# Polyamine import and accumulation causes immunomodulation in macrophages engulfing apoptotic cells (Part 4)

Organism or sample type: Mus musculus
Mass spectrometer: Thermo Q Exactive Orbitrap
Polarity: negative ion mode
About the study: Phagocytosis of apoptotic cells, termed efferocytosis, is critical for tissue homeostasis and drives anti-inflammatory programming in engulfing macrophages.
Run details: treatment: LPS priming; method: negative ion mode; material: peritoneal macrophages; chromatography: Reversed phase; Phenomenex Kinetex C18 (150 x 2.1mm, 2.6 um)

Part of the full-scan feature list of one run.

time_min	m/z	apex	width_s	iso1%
4.34	109.984	1.2e4	16	-
4.34	276.991	1.1e4	8	-
4.34	286.937	1.0e4	13	-
4.34	118.968	1.0e4	15	-
4.34	201.040	8.3e3	7	-
4.34	93.033	8.1e3	18	-
4.34	109.043	7.7e3	33	-
4.35	240.945	2.2e4	26	-
4.35	262.976	1.2e4	10	-
4.35	119.043	7.4e3	2	-
4.36	125.042	1.5e4	15	-
4.36	111.026	1.1e4	26	-
4.36	214.939	9.6e3	29	-
4.36	168.972	9.4e3	13	-
4.36	88.047	8.8e3	10	-
4.36	270.942	6.8e3	6	-
4.37	153.054	5.7e4	41	-
4.37	142.011	1.0e4	14	-
4.37	144.073	9.1e3	6	-
4.37	164.977	1.5e4	13	-
4.37	196.928	8.1e3	6	-
4.37	97.011	8.0e3	3	-
4.39	121.059	6.8e3	4	-
4.39	145.024	8.1e3	7	-
4.40	116.924	3.2e4	14	-
4.40	154.935	1.1e4	22	-
4.40	142.982	1.0e4	5	-
4.40	155.106	8.6e3	10	-
4.40	194.056	8.1e3	4	-
4.40	174.933	7.5e3	5	-
4.40	149.054	7.4e3	4	-
4.40	256.902	6.9e3	3	-
4.40	128.958	6.3e3	4	-
4.41	116.932	3.1e4	12	-
4.41	185.045	9.7e3	26	-
4.41	207.105	8.4e3	5	-
4.41	158.943	7.8e3	13	-
4.41	200.954	6.2e3	3	-
4.41	123.044	6.1e3	10	-
4.42	138.018	2.8e4	47	-
4.42	125.059	8.4e3	5	-
4.42	90.026	7.1e3	4	-
4.42	129.065	6.7e3	4	-
4.42	103.017	1.2e4	4	-
4.42	94.982	9.3e3	4	-
4.44	116.932	2.7e4	4	-
4.45	143.034	1.0e4	29	-
4.45	94.982	9.0e3	10	-
4.45	139.039	8.9e3	15	-
4.45	212.910	7.8e3	6	-
4.45	78.984	7.4e3	4	-
4.46	97.011	6.7e3	5	-
4.46	93.044	6.5e3	4	-
4.47	157.010	7.8e3	5	-
4.47	190.964	7.3e3	3	-
4.48	124.998	6.8e3	3	-
4.49	109.035	7.7e3	23	-
4.49	170.045	6.1e3	3	-
4.50	103.017	1.0e4	4	-
4.50	158.955	9.6e3	21	-
4.50	142.982	8.0e3	15	-
4.50	109.022	7.7e3	2	-
4.50	121.059	6.7e3	3	-
4.50	151.014	5.9e3	7	-
4.52	116.931	2.2e4	11	-
4.52	139.002	8.8e3	8	-
4.53	112.981	1.2e4	18	-
4.54	165.077	7.4e3	7	-
4.56	145.024	8.6e3	5	-
4.56	109.022	8.2e3	8	-
4.56	167.056	7.3e3	2	-
4.56	124.998	6.7e3	12	-
4.57	262.976	6.8e3	6	-
4.58	153.945	7.3e3	6	-
4.58	107.037	7.0e3	4	-
4.58	235.973	5.6e3	4	-
4.59	88.998	7.9e3	9	-
4.59	174.933	8.6e3	14	-
4.60	116.932	2.4e4	8	-
4.60	164.977	8.3e3	8	-
4.60	170.045	6.5e3	6	-
4.61	178.993	8.7e3	14	-
4.61	168.972	6.9e3	10	-
4.61	167.056	6.5e3	5	-
4.61	96.031	6.4e3	11	-
4.61	154.974	6.0e3	13	-
4.61	144.073	7.0e3	17	-
4.62	207.105	9.8e3	16	-
4.62	235.100	7.3e3	5	-
4.62	132.980	6.2e3	8	-
4.63	196.894	8.3e3	13	-
4.63	97.011	7.9e3	5	-
4.63	184.097	6.2e3	3	-
4.64	78.984	8.7e3	14	-
4.64	149.054	7.8e3	16	-
4.64	121.059	5.8e3	4	-
4.65	109.984	7.0e3	8	-
4.66	83.026	1.5e4	11	-
4.66	187.061	7.9e3	6	-
4.67	194.056	7.1e3	29	-
4.68	116.932	2.6e4	13	-
4.68	90.026	6.7e3	6	-
4.69	122.974	7.7e3	13	-
4.69	118.898	7.6e3	9	-
4.70	93.033	5.9e3	4	-
4.70	154.086	5.3e3	4	-
4.71	153.946	8.2e3	6	-
4.71	212.910	7.6e3	21	-
4.71	161.011	7.2e3	5	-
4.73	105.029	8.3e3	11	-
4.73	213.185	7.1e3	5	-
4.73	139.002	6.9e3	4	-
4.73	126.935	6.2e3	6	-
4.73	155.106	6.0e3	12	-
4.74	177.077	7.1e3	13	-
4.75	168.972	8.6e3	14	-
4.75	196.894	8.2e3	10	-
4.75	214.939	5.8e3	3	-
4.75	153.021	5.8e3	6	-
4.76	138.018	2.5e4	15	-
4.77	96.976	3.6e4	17	-
4.77	94.982	8.2e3	6	-
4.77	248.960	6.1e3	3	-
4.77	92.010	5.9e3	5	-
4.78	123.901	7.2e3	4	-
4.78	187.061	6.6e3	4	-
4.79	123.030	7.4e3	8	-
4.79	235.973	6.2e3	8	-
4.79	94.924	6.2e3	3	-
4.79	142.012	6.0e3	6	-
4.80	100.990	6.9e3	9	-
4.80	93.033	5.9e3	4	-
4.82	112.988	1.0e4	9	-
4.82	237.871	8.3e3	2	-
4.82	207.105	6.7e3	2	-
4.82	185.045	6.1e3	6	-
4.82	227.201	8.7e3	9	-
4.82	135.066	6.4e3	11	-
4.83	244.970	7.2e3	9	-
4.84	144.073	7.3e3	2	-
4.86	97.011	8.4e3	8	-
4.86	94.982	7.5e3	3	-
4.86	157.010	7.2e3	5	-
4.86	125.071	6.9e3	6	-
4.86	129.065	6.5e3	9	-
4.87	138.018	2.2e4	6	-
4.88	214.939	7.6e3	6	-
4.88	129.004	6.0e3	5	-
4.88	167.056	6.6e3	15	-
4.88	90.026	6.5e3	5	-
4.88	133.922	6.5e3	2	-
4.88	122.974	6.3e3	11	-
4.88	150.997	6.0e3	5	-
4.89	136.897	6.2e3	9	-
4.90	207.105	6.2e3	4	-
4.91	96.031	6.2e3	4	-
4.91	142.011	7.3e3	6	-
4.91	213.185	7.1e3	5	-
4.91	147.030	6.1e3	8	-
4.91	133.981	5.7e3	5	-
4.91	149.054	5.0e3	3	-
4.93	136.969	6.2e3	5	-
4.93	170.045	5.5e3	4	-
4.94	149.059	5.2e3	4	-
4.94	126.066	5.2e3	5	-
4.94	190.964	5.0e3	5	-
4.98	129.065	4.7e3	3	-
